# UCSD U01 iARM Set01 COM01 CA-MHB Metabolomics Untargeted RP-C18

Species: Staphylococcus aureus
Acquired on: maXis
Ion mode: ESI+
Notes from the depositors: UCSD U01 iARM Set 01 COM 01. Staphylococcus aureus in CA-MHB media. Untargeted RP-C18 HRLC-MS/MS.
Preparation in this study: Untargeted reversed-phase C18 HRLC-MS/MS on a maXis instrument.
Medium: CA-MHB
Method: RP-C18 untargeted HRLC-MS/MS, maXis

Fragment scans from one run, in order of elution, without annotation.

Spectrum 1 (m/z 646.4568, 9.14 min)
81.0378,329 | 107.9711,162 | 115.0791,185 | 117.0963,1000 | 175.1373,671 | 233.1813,222 | 313.2064,318 | 546.3771,164

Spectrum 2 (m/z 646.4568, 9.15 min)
115.0806,290 | 117.0957,1000 | 157.1083,327 | 175.1370,756 | 186.1290,500 | 233.1770,480 | 313.1930,244 | 371.2377,250 | 389.2581,230 | 447.2981,261

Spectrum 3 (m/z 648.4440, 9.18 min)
117.0947,48 | 175.1371,48 | 186.1277,19 | 429.2804,20 | 487.3284,21 | 608.4188,55 | 609.4216,20 | 628.7604,20 | 646.4263,22 | 648.4443,1000

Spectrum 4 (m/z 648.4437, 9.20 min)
117.0956,63 | 175.1367,58 | 186.1309,26 | 233.1790,45 | 313.2029,19 | 429.2785,21 | 608.4207,138 | 609.4277,55 | 646.4321,27 | 648.4446,1000

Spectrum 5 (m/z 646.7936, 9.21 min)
115.0811,153 | 117.0955,537 | 175.1372,367 | 186.1272,178 | 215.1497,163 | 233.1783,315 | 291.2174,118 | 608.4227,1000 | 609.4223,305 | 621.4197,98

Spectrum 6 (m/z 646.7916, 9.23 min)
117.0956,383 | 175.1376,249 | 186.1277,136 | 233.1777,191 | 313.2052,104 | 371.2446,91 | 429.2776,72 | 603.4092,76 | 608.4215,1000 | 609.4224,275

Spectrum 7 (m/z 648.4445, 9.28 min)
99.0854,12 | 117.0957,56 | 175.1379,50 | 186.1295,20 | 233.1781,19 | 389.2510,21 | 429.2854,17 | 505.3363,12 | 608.4207,29 | 648.4433,1000

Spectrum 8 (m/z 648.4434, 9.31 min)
117.0961,42 | 157.1070,14 | 175.1365,27 | 186.1284,17 | 233.1781,23 | 313.2031,14 | 351.2277,13 | 371.2429,12 | 389.2496,14 | 648.4429,1000

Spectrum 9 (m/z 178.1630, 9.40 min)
109.0952,52 | 134.1020,74 | 135.1102,80 | 148.1158,204 | 149.1240,1000 | 150.1292,151 | 178.1633,652

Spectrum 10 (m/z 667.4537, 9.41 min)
81.0385,46 | 117.0953,95 | 175.1381,57 | 648.1101,281 | 648.4435,206 | 648.7737,168 | 649.1117,62 | 667.4539,1000

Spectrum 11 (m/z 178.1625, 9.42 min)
94.0718,31 | 134.1021,145 | 135.1088,89 | 148.1167,270 | 149.1243,1000 | 150.1278,129 | 178.1634,673

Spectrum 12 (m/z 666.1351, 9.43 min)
117.0960,771 | 175.1369,594 | 186.1279,609 | 313.2050,391 | 648.1077,528 | 648.4421,1000 | 648.7780,416

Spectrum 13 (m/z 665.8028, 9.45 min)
115.0797,457 | 117.0966,1000 | 175.1324,516 | 186.1286,452 | 233.1790,774 | 648.4488,693 | 663.4455,575

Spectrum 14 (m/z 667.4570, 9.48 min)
117.0950,68 | 157.1089,33 | 175.1357,52 | 186.1286,33 | 226.9560,34 | 313.2013,28 | 648.1094,64 | 648.4429,53 | 648.7781,40 | 667.4553,1000

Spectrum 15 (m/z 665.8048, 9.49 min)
115.0802,612 | 117.0959,1000 | 175.1377,963 | 186.1254,297 | 226.9551,403 | 233.1763,317 | 313.2025,418 | 648.4404,275 | 663.1138,214 | 663.4739,489

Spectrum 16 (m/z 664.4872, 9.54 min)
117.0956,1000 | 158.9712,216 | 175.1369,513 | 186.1298,538 | 215.1493,254 | 226.9552,539 | 233.1802,478 | 371.2413,228 | 389.2548,299 | 661.4518,245

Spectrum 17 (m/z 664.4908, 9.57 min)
81.0395,201 | 117.0959,1000 | 175.1367,780 | 186.1282,274 | 215.1511,221 | 226.9535,581 | 233.1771,568 | 313.2021,347 | 342.2186,240 | 389.2472,240

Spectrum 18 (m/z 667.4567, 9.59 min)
81.0373,22 | 117.0963,92 | 158.9673,36 | 175.1374,61 | 186.1284,47 | 226.9536,46 | 291.2188,28 | 371.2434,25 | 389.2543,32 | 667.4568,1000

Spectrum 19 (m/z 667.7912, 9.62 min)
115.0816,32 | 117.0963,99 | 175.1353,74 | 186.1281,29 | 215.1490,23 | 226.9556,76 | 233.1772,36 | 313.1971,25 | 371.2437,22 | 667.7900,1000
